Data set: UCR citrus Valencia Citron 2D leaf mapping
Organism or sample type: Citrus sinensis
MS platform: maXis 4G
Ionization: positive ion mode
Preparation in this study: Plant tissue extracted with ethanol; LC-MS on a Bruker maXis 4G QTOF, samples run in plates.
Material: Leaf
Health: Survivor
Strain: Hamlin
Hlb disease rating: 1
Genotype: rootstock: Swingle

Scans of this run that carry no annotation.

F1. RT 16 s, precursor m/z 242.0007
104.1052 | 100
136.0125 | 23
164.0293 | 16
190.0281 | 13
190.9837 | 17
197.0129 | 15
200.0463 | 24
203.0413 | 22
210.0053 | 13
218.0568 | 15
218.9847 | 85
219.9891 | 19
230.0270 | 16
241.9998 | 30

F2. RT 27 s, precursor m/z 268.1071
85.0281 | 21
91.0405 | 8
97.0356 | 5
119.0346 | 6
127.0386 | 13
136.0624 | 100
137.0673 | 12
145.0502 | 34
147.0701 | 4
163.0613 | 13
209.9768 | 5
224.0894 | 4
230.0923 | 5
268.1047 | 30

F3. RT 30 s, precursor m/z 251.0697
85.0657 | 37
164.0494 | 39
168.9292 | 39
171.0478 | 97
174.9677 | 44
182.9814 | 31
188.0162 | 31
191.0418 | 37
198.9197 | 41
203.0812 | 55
218.9008 | 43
229.0665 | 55
232.0814 | 28
234.9560 | 100

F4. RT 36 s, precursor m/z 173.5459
85.9623 | 7
97.0294 | 5
100.9691 | 7
128.0284 | 6
145.0173 | 6
150.0121 | 9
151.0339 | 14
158.9941 | 6
162.0293 | 13
163.0327 | 6
170.9973 | 9
171.0237 | 14
171.0442 | 100
172.0439 | 16

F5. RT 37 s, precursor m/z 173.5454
96.0167 | 5
109.1060 | 5
118.0267 | 6
119.0161 | 13
128.0261 | 6
137.0310 | 8
148.0330 | 10
150.0159 | 10
155.1025 | 5
158.9978 | 10
161.9973 | 5
162.0410 | 9
171.0186 | 6
171.0441 | 100

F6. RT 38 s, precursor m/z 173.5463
98.9724 | 17
99.0433 | 14
111.0483 | 14
124.9902 | 14
132.9608 | 14
137.0962 | 17
151.0249 | 14
152.9797 | 15
157.9953 | 16
158.9986 | 20
161.0071 | 18
161.0481 | 26
171.0220 | 17
171.0433 | 100

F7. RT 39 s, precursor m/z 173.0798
84.9621 | 16
102.9705 | 12
115.0941 | 11
138.9872 | 11
144.0059 | 17
146.0346 | 12
150.0185 | 16
150.0775 | 11
156.9700 | 12
158.0458 | 9
158.9975 | 9
170.0204 | 17
171.0404 | 73
173.0785 | 100

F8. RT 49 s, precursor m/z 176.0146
96.9972 | 84
104.0254 | 84
106.9927 | 95
126.9957 | 62
129.0384 | 78
132.0043 | 68
138.0452 | 92
138.9909 | 76
156.9569 | 84
164.0703 | 86
166.0443 | 70
171.0645 | 68
172.9713 | 81
174.0193 | 100

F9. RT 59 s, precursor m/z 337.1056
166.0633 | 66
221.1878 | 74
229.0310 | 80
237.0863 | 66
245.0448 | 91
255.0491 | 89
281.0882 | 66
309.0574 | 69
315.0956 | 100
318.0732 | 69
320.9016 | 66
321.0586 | 74
333.0881 | 74
335.0867 | 86

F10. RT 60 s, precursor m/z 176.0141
84.9586 | 46
101.0249 | 33
106.9898 | 59
107.9954 | 39
111.0472 | 29
119.0846 | 31
149.0076 | 34
153.0311 | 47
156.9709 | 100
158.0064 | 64
158.9736 | 76
159.1212 | 46
159.9603 | 50
176.0125 | 60

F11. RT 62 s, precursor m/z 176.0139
102.9695 | 30
106.9932 | 97
125.0042 | 95
132.0076 | 53
138.9512 | 56
140.9526 | 30
147.8753 | 18
151.9211 | 19
156.8900 | 33
156.9621 | 100
157.9986 | 74
158.9652 | 42
159.0323 | 21
159.0855 | 29

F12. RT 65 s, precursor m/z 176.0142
97.0137 | 51
106.9924 | 41
125.0035 | 100
133.0789 | 32
134.9439 | 50
152.9539 | 54
152.9960 | 35
156.9664 | 38
158.0063 | 79
158.9619 | 56
168.9864 | 24
172.9709 | 63
173.9861 | 22

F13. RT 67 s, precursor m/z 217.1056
121.0332 | 6
137.0314 | 14
143.9979 | 8
170.0443 | 18
173.0545 | 7
174.9753 | 6
182.0889 | 9
185.0745 | 9
193.0603 | 11
195.0042 | 7
196.0358 | 9
202.9482 | 8
204.0518 | 9
217.1058 | 100

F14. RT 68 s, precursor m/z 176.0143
84.9618 | 37
114.9451 | 26
134.9385 | 34
143.0093 | 26
148.9755 | 34
149.0149 | 79
149.0591 | 29
149.1365 | 14
156.9626 | 58
157.9641 | 34
158.0027 | 100
161.0354 | 25
171.0061 | 26
176.0182 | 55

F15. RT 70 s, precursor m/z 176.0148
116.0399 | 49
116.9783 | 49
132.0449 | 100
147.9930 | 63
150.0147 | 78
153.9415 | 83
158.0017 | 34
166.0477 | 59
167.0226 | 59
173.1734 | 37
173.8275 | 37
176.0141 | 76

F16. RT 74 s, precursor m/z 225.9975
105.0326 | 100
116.9856 | 43
131.0523 | 46
145.1031 | 39
174.9944 | 48
175.0405 | 85
177.0121 | 43
178.9591 | 38
184.9707 | 62
187.0367 | 57
195.0554 | 53
213.0525 | 77
214.0644 | 65
222.0813 | 36

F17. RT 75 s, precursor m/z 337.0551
105.0344 | 3
116.9847 | 2
157.0900 | 2
158.9846 | 2
229.0948 | 2
236.9523 | 2
258.0287 | 2
276.1487 | 2
299.1339 | 2
305.9008 | 2
309.8613 | 2
312.9243 | 2
319.0453 | 7
337.0552 | 100

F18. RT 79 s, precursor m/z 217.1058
152.0318 | 4
158.9694 | 3
170.0449 | 4
181.1336 | 4
182.0339 | 4
184.0306 | 3
191.0462 | 4
193.0570 | 10
194.0617 | 4
196.0394 | 4
196.0741 | 3
205.0431 | 5
206.0459 | 4
217.1066 | 100

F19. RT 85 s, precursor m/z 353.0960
85.0280 | 97
87.0059 | 15
105.0194 | 100
106.0351 | 16
109.0312 | 27
126.9975 | 17
127.0391 | 50
145.0493 | 92
177.0564 | 35
190.0885 | 22
215.0396 | 18
217.0526 | 94
231.0499 | 61
249.0626 | 22

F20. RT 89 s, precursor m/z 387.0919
145.0316 | 10
149.0611 | 11
160.8588 | 6
177.0556 | 91
227.0645 | 4
261.1025 | 6
301.0858 | 8
319.0140 | 4
343.1030 | 8
349.0342 | 4
367.0278 | 5
385.1097 | 9
385.2289 | 5
387.0894 | 100

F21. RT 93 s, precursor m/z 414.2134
85.0287 | 5
121.0666 | 25
127.0405 | 11
136.0621 | 54
149.0618 | 6
152.1079 | 15
174.0769 | 9
177.0570 | 8
219.1722 | 6
279.0169 | 5
379.1932 | 5
412.0973 | 15
412.1436 | 30
414.2113 | 100

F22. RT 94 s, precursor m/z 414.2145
130.0870 | 21
136.0631 | 55
145.0303 | 13
145.0499 | 12
152.1104 | 11
174.0791 | 73
177.0204 | 13
177.0527 | 28
250.1081 | 11
255.1284 | 18
396.2155 | 12
412.0938 | 43
412.1485 | 71
414.2135 | 100

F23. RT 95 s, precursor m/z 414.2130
130.0902 | 22
174.0771 | 63
175.0770 | 14
177.0579 | 49
186.0358 | 15
203.1791 | 17
217.1560 | 14
252.1237 | 15
308.2106 | 17
352.2171 | 20
367.1519 | 14
412.0946 | 14
412.1541 | 19
414.2130 | 100

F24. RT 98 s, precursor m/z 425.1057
97.0314 | 9
107.0474 | 7
145.0294 | 9
145.0502 | 6
147.0449 | 13
150.1467 | 6
177.0543 | 6
209.1553 | 7
221.1577 | 6
249.0738 | 13
265.1436 | 10
341.1396 | 6
423.1661 | 13
425.1057 | 100

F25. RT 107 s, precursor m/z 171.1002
97.0065 | 6
109.0697 | 4
125.0275 | 5
125.9777 | 5
130.0085 | 15
132.0064 | 4
148.0204 | 28
150.0164 | 14
154.1355 | 6
171.1006 | 100

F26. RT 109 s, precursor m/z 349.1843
109.0283 | 4
119.0756 | 5
177.0565 | 7
209.1668 | 4
224.0800 | 4
259.0966 | 5
277.0170 | 4
300.0789 | 4
305.1410 | 5
331.1304 | 4
337.0792 | 5
347.1334 | 10
347.2664 | 4
349.1837 | 100

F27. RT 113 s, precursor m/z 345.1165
85.0288 | 13
86.0956 | 5
125.0598 | 7
132.9575 | 6
145.0535 | 7
159.0643 | 6
243.1726 | 6
258.0954 | 9
301.1314 | 10
303.0363 | 6
324.0484 | 5
343.0647 | 7
343.1839 | 9
345.1161 | 100

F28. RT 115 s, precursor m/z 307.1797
103.0392 | 6
114.1030 | 16
145.0295 | 43
147.0393 | 5
177.0552 | 100
178.0528 | 6
196.0501 | 5
200.0755 | 5
248.1502 | 9
269.0586 | 6
281.2314 | 6
290.1426 | 5
305.2517 | 9
307.1798 | 79

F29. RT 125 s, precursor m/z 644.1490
191.1449 | 23
319.0929 | 24
367.0901 | 42
459.0660 | 30
521.1033 | 23
527.1198 | 30
530.1188 | 22
557.1317 | 26
607.1787 | 29
611.1448 | 54
625.1778 | 38
629.1501 | 83
630.1401 | 46
644.1487 | 100

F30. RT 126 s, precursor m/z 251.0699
97.0267 | 6
120.0809 | 69
146.0610 | 31
163.1588 | 7
177.0094 | 7
187.0364 | 6
188.0676 | 8
192.0667 | 8
206.0826 | 100
207.0833 | 16
213.0960 | 7
234.0779 | 10
234.9498 | 6
238.1178 | 7

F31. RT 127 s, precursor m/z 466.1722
85.0273 | 13
124.0938 | 12
153.1289 | 15
169.1202 | 27
176.0733 | 13
218.1255 | 18
238.9902 | 12
265.1090 | 14
301.1247 | 13
403.1422 | 13
405.1540 | 12
422.1827 | 37
464.1890 | 19
466.1705 | 100

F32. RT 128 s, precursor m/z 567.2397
161.1017 | 8
227.1660 | 8
252.0832 | 8
259.1193 | 35
260.1241 | 7
302.1302 | 20
337.1041 | 26
338.1115 | 9
439.1831 | 19
463.1964 | 10
481.2058 | 57
482.2057 | 9
547.1647 | 6
567.2402 | 100

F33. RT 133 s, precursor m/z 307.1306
85.0307 | 4
140.0662 | 4
174.0933 | 5
176.0681 | 5
177.0030 | 4
187.0850 | 5
202.0773 | 4
206.0767 | 5
247.1040 | 8
271.1074 | 4
273.0842 | 4
289.0909 | 4
289.1231 | 15
307.1304 | 100

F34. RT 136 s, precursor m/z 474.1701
126.0248 | 14
127.0325 | 31
185.0997 | 100
186.1053 | 27
203.0724 | 25
204.0749 | 8
207.1382 | 6
223.0600 | 6
225.1499 | 8
230.0984 | 7
245.0804 | 8
430.1813 | 86
431.1843 | 19
474.1688 | 78

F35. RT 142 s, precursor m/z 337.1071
177.0573 | 10
184.1222 | 5
187.0680 | 6
229.0848 | 8
232.0559 | 5
235.1166 | 6
266.0459 | 9
275.0735 | 5
275.2075 | 5
285.2270 | 5
295.1181 | 7
315.0905 | 6
326.0596 | 9
337.1053 | 100

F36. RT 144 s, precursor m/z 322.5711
158.0308 | 15
188.0240 | 40
197.0345 | 12
203.0280 | 12
237.0247 | 12
245.0430 | 53
254.0412 | 21
302.0528 | 38
310.7711 | 17
311.0694 | 73
313.0726 | 60
320.0137 | 12
320.0667 | 100
321.0681 | 24

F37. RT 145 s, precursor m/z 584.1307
207.0676 | 11
283.0714 | 14
313.0731 | 36
337.0737 | 15
387.0356 | 25
405.0427 | 22
433.0999 | 11
435.0600 | 11
455.0977 | 24
489.0631 | 13
565.1567 | 15
566.1591 | 11
581.1585 | 12
584.1292 | 100

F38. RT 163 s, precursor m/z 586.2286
119.0480 | 3
147.0452 | 6
174.0914 | 7
175.0403 | 17
200.1067 | 6
207.0669 | 32
208.0672 | 3
218.1186 | 33
219.1243 | 6
228.1017 | 3
336.1486 | 5
380.1714 | 100
381.1743 | 19
586.2286 | 74

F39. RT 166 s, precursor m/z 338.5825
127.0106 | 21
143.0219 | 21
170.0584 | 20
176.0475 | 21
177.0547 | 24
204.9823 | 23
229.0883 | 31
271.0621 | 100
278.9274 | 21
308.9290 | 21
309.0797 | 21
319.2468 | 26
329.1328 | 22
337.0710 | 32

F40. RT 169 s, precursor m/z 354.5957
153.0159 | 38
177.0582 | 16
201.0078 | 20
207.0622 | 15
219.0211 | 15
301.0796 | 20
302.0723 | 16
303.0887 | 62
325.0811 | 66
334.0870 | 58
335.0869 | 14
342.0774 | 11
343.0882 | 100
344.0978 | 18

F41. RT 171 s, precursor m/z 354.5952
85.0284 | 11
97.0261 | 8
130.9988 | 6
153.0172 | 16
177.0543 | 26
299.7250 | 8
301.0730 | 9
303.0885 | 38
305.0931 | 6
325.0786 | 41
326.0810 | 10
334.0833 | 53
343.0894 | 100
345.0848 | 12

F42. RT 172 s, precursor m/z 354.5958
117.0293 | 21
153.0169 | 36
175.0403 | 22
219.0239 | 21
234.9880 | 35
301.0684 | 31
302.0573 | 24
303.0872 | 71
325.0851 | 53
333.0774 | 36
334.0805 | 96
334.3204 | 20
335.1018 | 22
343.0852 | 100

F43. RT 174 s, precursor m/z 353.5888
133.1055 | 10
159.1169 | 10
161.0130 | 14
187.0336 | 11
203.0248 | 15
207.0645 | 17
258.0570 | 15
270.9767 | 10
286.0443 | 21
301.0720 | 100
302.0726 | 10
313.1139 | 16
333.0759 | 30
343.0754 | 10

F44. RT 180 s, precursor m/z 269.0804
81.0339 | 5
82.0713 | 4
107.0518 | 5
117.0704 | 5
143.0848 | 5
161.0556 | 5
164.0318 | 4
177.0652 | 6
183.0702 | 4
221.0024 | 6
225.0327 | 7
247.0783 | 5
263.0201 | 5
269.0815 | 100

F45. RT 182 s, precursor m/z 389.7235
85.0290 | 11
138.1336 | 10
165.0970 | 14
229.0919 | 14
239.1372 | 9
266.1075 | 11
327.0939 | 10
340.2070 | 26
350.1517 | 18
354.2132 | 21
367.0880 | 12
375.7236 | 12
376.2292 | 10
389.7214 | 100

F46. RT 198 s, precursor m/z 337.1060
125.0115 | 6
182.0188 | 6
189.0425 | 7
196.1209 | 7
237.0301 | 6
246.0908 | 6
260.2043 | 5
294.9138 | 6
295.1018 | 7
301.0641 | 13
302.0724 | 7
304.1042 | 9
312.9325 | 6
337.1039 | 100

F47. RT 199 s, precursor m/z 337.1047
118.0414 | 6
159.0066 | 6
177.0479 | 6
184.1088 | 8
201.0055 | 11
240.1235 | 6
257.1453 | 7
277.1840 | 7
291.0283 | 8
301.0748 | 11
309.0913 | 6
312.9280 | 10
335.1708 | 7
337.1071 | 100

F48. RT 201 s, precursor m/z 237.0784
119.0805 | 4
176.0475 | 11
176.0745 | 4
193.0529 | 10
200.9125 | 5
203.0337 | 4
207.0350 | 11
213.9241 | 9
213.9654 | 6
214.9066 | 4
222.0557 | 16
228.0818 | 5
235.0302 | 5
237.0755 | 100

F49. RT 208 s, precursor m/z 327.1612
112.9928 | 17
153.1355 | 14
171.0816 | 18
177.0069 | 38
211.0774 | 15
219.0905 | 17
239.0713 | 19
292.1537 | 15
298.1152 | 18
301.1511 | 46
307.1313 | 14
316.1523 | 31
321.0388 | 14
327.1569 | 100

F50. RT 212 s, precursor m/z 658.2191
371.1554 | 17
389.1382 | 14
407.1667 | 14
433.1552 | 17
467.1736 | 27
485.1830 | 68
493.1740 | 13
527.2042 | 14
589.1980 | 45
590.2050 | 14
607.1991 | 14
617.1953 | 24
635.2038 | 100
636.2079 | 28

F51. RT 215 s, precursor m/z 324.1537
134.0578 | 13
178.0094 | 15
209.0360 | 14
255.0595 | 15
263.0110 | 16
271.0881 | 14
281.0760 | 27
292.1410 | 17
293.1520 | 18
297.1143 | 16
300.1401 | 14
315.1115 | 19
315.1494 | 100
324.1532 | 34

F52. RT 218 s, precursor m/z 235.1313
99.9866 | 100
104.0534 | 38
118.0846 | 52
170.9142 | 60
184.9693 | 46
193.1659 | 34
194.0782 | 40
206.0085 | 38
212.9673 | 76
214.9149 | 22
220.0445 | 50
225.9653 | 44
231.0885 | 38

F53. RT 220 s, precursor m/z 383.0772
105.0334 | 100
109.0285 | 9
195.1388 | 7
229.0744 | 7
294.1913 | 8
347.0770 | 8
349.1193 | 8
351.1143 | 8
356.7411 | 8
363.1608 | 8
364.1377 | 8
371.6621 | 10
381.1314 | 16
381.2922 | 8

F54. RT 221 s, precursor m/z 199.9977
106.9905 | 36
116.9763 | 15
123.0819 | 20
156.9743 | 10
158.0055 | 18
170.0865 | 13
174.9688 | 9
175.9701 | 10
176.0141 | 24
176.9777 | 59
189.0529 | 17
194.9864 | 23
195.9940 | 9
199.9970 | 100

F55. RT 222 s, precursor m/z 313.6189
149.0604 | 100
201.0617 | 17
211.0927 | 22
213.0410 | 16
229.0971 | 31
231.1274 | 17
238.1067 | 28
244.1406 | 19
259.1082 | 22
261.1329 | 22
263.0910 | 26
272.0976 | 30
280.0594 | 17
294.1633 | 17

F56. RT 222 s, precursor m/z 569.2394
167.0774 | 10
327.2025 | 19
355.2010 | 11
405.2065 | 14
465.2288 | 100
466.2312 | 27
479.2480 | 21
480.2471 | 13
507.1739 | 10
508.2283 | 12
551.2312 | 11
557.7244 | 10
566.2153 | 12
567.3535 | 35

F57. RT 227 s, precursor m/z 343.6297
95.0847 | 25
98.9773 | 56
180.0684 | 29
183.1210 | 25
195.0241 | 25
216.1123 | 24
219.1097 | 26
241.1024 | 44
255.1000 | 24
258.1029 | 30
259.1118 | 100
280.1173 | 65
293.1114 | 38
298.1251 | 25

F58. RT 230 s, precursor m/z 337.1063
90.9771 | 9
109.0991 | 8
177.0125 | 8
203.1815 | 8
223.0356 | 10
233.0519 | 8
249.0880 | 9
253.8464 | 8
306.1106 | 7
317.1099 | 13
323.1057 | 7
329.9117 | 8
330.9209 | 8
337.1045 | 100

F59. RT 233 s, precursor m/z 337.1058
90.9750 | 7
178.0899 | 8
184.0701 | 8
216.9428 | 7
233.0311 | 7
294.9294 | 8
295.7488 | 9
295.9137 | 9
299.1158 | 7
306.0257 | 11
308.1383 | 8
312.9213 | 12
317.2188 | 7
337.1056 | 100

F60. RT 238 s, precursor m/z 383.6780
130.0644 | 11
195.0167 | 5
204.0609 | 6
211.0411 | 5
239.0566 | 5
243.1021 | 12
248.0476 | 5
263.0082 | 6
312.1408 | 5
327.6696 | 5
344.6859 | 6
374.6724 | 8
375.1635 | 6
383.6774 | 100

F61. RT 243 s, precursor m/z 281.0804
79.0227 | 32
170.9668 | 34
181.0659 | 35
181.0932 | 32
188.0185 | 38
192.1407 | 34
196.1197 | 100
219.1424 | 34
240.2265 | 34
251.1391 | 37
256.0700 | 59
260.0785 | 41
262.0859 | 35
279.1983 | 37

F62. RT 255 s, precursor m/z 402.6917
130.0661 | 20
175.0330 | 3
177.0106 | 3
245.1124 | 3
258.1171 | 3
326.6656 | 3
330.9771 | 2
338.1752 | 4
339.1546 | 2
340.6601 | 3
353.1674 | 3
354.1685 | 3
367.1577 | 2
402.6925 | 100

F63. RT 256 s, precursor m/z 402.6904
110.0293 | 4
130.0669 | 22
142.9940 | 4
170.0623 | 9
207.0683 | 6
337.1814 | 4
339.1535 | 7
353.1578 | 5
372.1591 | 5
388.6956 | 4
389.1869 | 5
393.6947 | 8
394.7008 | 4
402.6917 | 100

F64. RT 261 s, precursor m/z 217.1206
105.0328 | 7
109.0682 | 8
134.9896 | 10
170.0463 | 12
170.8673 | 10
171.0042 | 11
175.0738 | 7
184.0414 | 25
188.9709 | 7
189.1355 | 11
192.9859 | 8
193.0528 | 33
207.0445 | 10
217.1183 | 100

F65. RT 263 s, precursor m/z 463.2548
119.0856 | 14
127.0338 | 9
161.1339 | 37
179.1428 | 46
275.1877 | 10
276.1275 | 9
287.1636 | 8
305.1871 | 10
323.1874 | 62
324.1872 | 14
341.1975 | 100
342.1948 | 19
359.2147 | 12
415.2971 | 12

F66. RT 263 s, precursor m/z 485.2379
145.1051 | 6
213.0534 | 7
222.2134 | 6
271.9323 | 6
362.1858 | 9
382.1986 | 6
399.2012 | 72
399.2617 | 7
400.2024 | 17
425.1899 | 7
460.6506 | 7
464.8780 | 8
482.2096 | 7
485.2357 | 100

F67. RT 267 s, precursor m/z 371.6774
202.0939 | 2
206.1016 | 2
260.0917 | 2
299.7729 | 2
326.6586 | 3
327.6613 | 6
328.1552 | 3
340.6610 | 5
341.1707 | 3
349.6663 | 10
350.0002 | 2
350.1658 | 3
362.6748 | 5
371.6767 | 100

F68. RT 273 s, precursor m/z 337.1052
81.0356 | 11
171.1281 | 7
195.0864 | 8
225.9908 | 7
243.1160 | 9
282.0929 | 16
284.8220 | 8
287.9301 | 11
291.0818 | 9
294.9298 | 14
307.0842 | 7
312.9337 | 9
313.9517 | 10
337.1057 | 100

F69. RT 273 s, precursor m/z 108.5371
77.9990 | 55
90.9485 | 70
96.0065 | 100

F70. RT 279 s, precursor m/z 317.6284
208.0919 | 20
213.0869 | 14
220.1049 | 19
229.0974 | 21
234.0952 | 16
238.1089 | 38
243.0985 | 44
252.1053 | 29
253.0949 | 16
274.0870 | 16
283.0733 | 17
283.1026 | 100
295.1083 | 22
306.1142 | 16

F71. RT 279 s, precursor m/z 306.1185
121.0646 | 16
145.0992 | 14
155.0562 | 20
195.0889 | 18
217.1228 | 19
228.0807 | 18
229.0984 | 19
234.0974 | 16
238.1033 | 21
252.1218 | 26
256.8492 | 15
260.1022 | 15
283.1058 | 100
294.2717 | 20

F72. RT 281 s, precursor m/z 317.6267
155.0574 | 26
178.0844 | 17
192.1006 | 17
215.1111 | 16
222.0943 | 26
225.0867 | 18
229.0973 | 23
234.0880 | 21
238.1051 | 67
243.0964 | 20
251.0374 | 18
252.0992 | 32
283.1010 | 100
295.1108 | 23

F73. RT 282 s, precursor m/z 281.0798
119.0780 | 10
135.0439 | 10
161.1194 | 16
166.0534 | 23
189.0896 | 14
197.0565 | 10
211.0066 | 12
229.0805 | 26
235.1118 | 16
243.0396 | 15
271.0889 | 15
272.1007 | 9
278.9195 | 15
281.0762 | 100

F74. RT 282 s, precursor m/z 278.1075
97.0666 | 10
113.0605 | 52
121.0299 | 39
138.0554 | 23
166.0520 | 100
167.0042 | 11
167.0524 | 27
178.0283 | 11
185.0485 | 12
213.0550 | 11
248.1244 | 13
252.9622 | 26
266.0687 | 12
278.1085 | 37

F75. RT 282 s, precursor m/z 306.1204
115.0178 | 9
123.0800 | 7
131.0028 | 8
134.0607 | 100
207.1027 | 7
213.0531 | 8
229.0779 | 7
238.0784 | 9
245.9026 | 13
259.1001 | 28
266.0573 | 7
282.0139 | 8
290.0842 | 21
291.0861 | 12

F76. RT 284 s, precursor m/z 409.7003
116.0180 | 2
130.0665 | 11
169.0719 | 3
229.0885 | 4
263.1264 | 2
288.0616 | 1
301.0689 | 2
326.0822 | 2
345.1796 | 2
374.6805 | 2
377.1059 | 2
395.7098 | 5
400.6942 | 1
409.6993 | 100

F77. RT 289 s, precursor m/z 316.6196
97.9901 | 4
149.0590 | 15
169.1035 | 4
198.0832 | 3
246.0873 | 3
268.1035 | 3
272.1113 | 4
273.0878 | 7
279.1244 | 4
282.0954 | 100
291.0988 | 7
294.1020 | 18
300.0597 | 6
315.0829 | 10

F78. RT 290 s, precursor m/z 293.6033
128.0639 | 17
135.0433 | 15
147.0903 | 56
165.0768 | 17
175.1191 | 29
189.0903 | 26
220.1453 | 16
236.9624 | 21
251.0713 | 34
252.1500 | 37
268.0926 | 18
273.0877 | 15
274.9782 | 16
282.0948 | 100

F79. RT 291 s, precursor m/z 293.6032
90.9774 | 10
147.0894 | 16
155.0670 | 12
175.1199 | 15
210.9133 | 13
243.0540 | 16
251.0716 | 23
252.1529 | 17
252.9554 | 11
254.1074 | 13
261.0471 | 11
282.0964 | 100
285.0668 | 18
291.0931 | 19

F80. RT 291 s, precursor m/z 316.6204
95.0126 | 6
133.0999 | 4
149.0580 | 8
161.0590 | 4
193.0975 | 5
229.0897 | 4
237.0797 | 5
251.0945 | 4
260.0954 | 4
269.0988 | 5
282.0950 | 100
285.1013 | 8
291.0979 | 10
294.1030 | 14

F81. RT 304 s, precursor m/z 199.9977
81.0686 | 19
141.0954 | 12
158.0038 | 18
158.9737 | 13
161.0242 | 13
174.9752 | 14
175.9735 | 14
176.0156 | 17
176.0412 | 17
176.9836 | 12
185.0479 | 31
194.0513 | 10
194.9912 | 18
199.9984 | 100

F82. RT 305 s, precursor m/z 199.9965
99.8711 | 21
115.0533 | 23
125.0044 | 45
140.9606 | 26
155.0491 | 19
157.9983 | 41
161.0187 | 24
174.9892 | 22
175.9742 | 68
176.9762 | 27
184.0855 | 32
194.2103 | 24
197.0561 | 29
199.9993 | 100

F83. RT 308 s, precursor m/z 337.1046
93.0329 | 91
173.1037 | 82
219.1214 | 82
223.0890 | 97
225.0911 | 94
234.0981 | 88
265.1416 | 82
294.9139 | 85
301.1366 | 85
303.9888 | 82
308.8968 | 82
317.9396 | 88
319.2717 | 100
335.1913 | 85

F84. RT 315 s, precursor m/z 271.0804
193.9989 | 10
203.0312 | 16
215.2600 | 10
219.0401 | 15
225.0368 | 12
233.0392 | 84
242.0472 | 32
251.0418 | 50
252.0596 | 34
257.0326 | 13
257.0704 | 100
258.0667 | 14
260.0794 | 10
269.0822 | 23

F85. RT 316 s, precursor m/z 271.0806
102.0935 | 25
133.0383 | 25
216.1106 | 21
227.0806 | 29
233.0370 | 49
234.0170 | 22
242.0469 | 48
248.0667 | 27
257.0709 | 100
258.0674 | 22
259.1404 | 27
260.0686 | 35
261.1039 | 40
262.0699 | 27

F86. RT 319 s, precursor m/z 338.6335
98.9754 | 22
116.9873 | 17
133.1006 | 16
134.9966 | 15
135.0814 | 29
140.0049 | 19
158.0153 | 43
176.0235 | 42
181.0708 | 17
195.0899 | 25
216.1114 | 26
243.0961 | 17
252.1027 | 18
337.1057 | 100

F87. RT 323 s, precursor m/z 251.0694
241.0683 | 1
251.0692 | 100

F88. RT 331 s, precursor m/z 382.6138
155.0881 | 4
175.0385 | 5
229.0884 | 16
248.0604 | 9
257.0649 | 36
266.0714 | 66
267.0722 | 6
275.0800 | 29
285.0484 | 8
303.0580 | 19
362.0986 | 10
371.1067 | 100
372.1102 | 12
380.1107 | 33

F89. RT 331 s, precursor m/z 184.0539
97.9717 | 6
137.0336 | 12
138.0733 | 6
141.9550 | 14
147.0705 | 6
159.9691 | 15
161.0374 | 100
161.9856 | 6
163.0320 | 13
169.0851 | 7
170.0418 | 68
172.0406 | 7
179.0480 | 50
182.0511 | 41

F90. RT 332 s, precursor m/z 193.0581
135.0464 | 12
143.0275 | 11
155.0902 | 8
161.0374 | 37
170.0434 | 96
172.0245 | 11
175.0473 | 7
178.0281 | 23
178.0651 | 6
179.0481 | 16
182.0557 | 8
184.0277 | 9
184.0529 | 10
193.0565 | 100

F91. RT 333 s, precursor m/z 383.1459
175.0413 | 11
183.0867 | 9
229.0868 | 31
257.0696 | 29
266.0734 | 35
275.0768 | 27
285.0412 | 9
303.0615 | 10
362.0960 | 11
371.0691 | 9
371.1063 | 100
380.1117 | 36
381.1072 | 11
383.1508 | 92
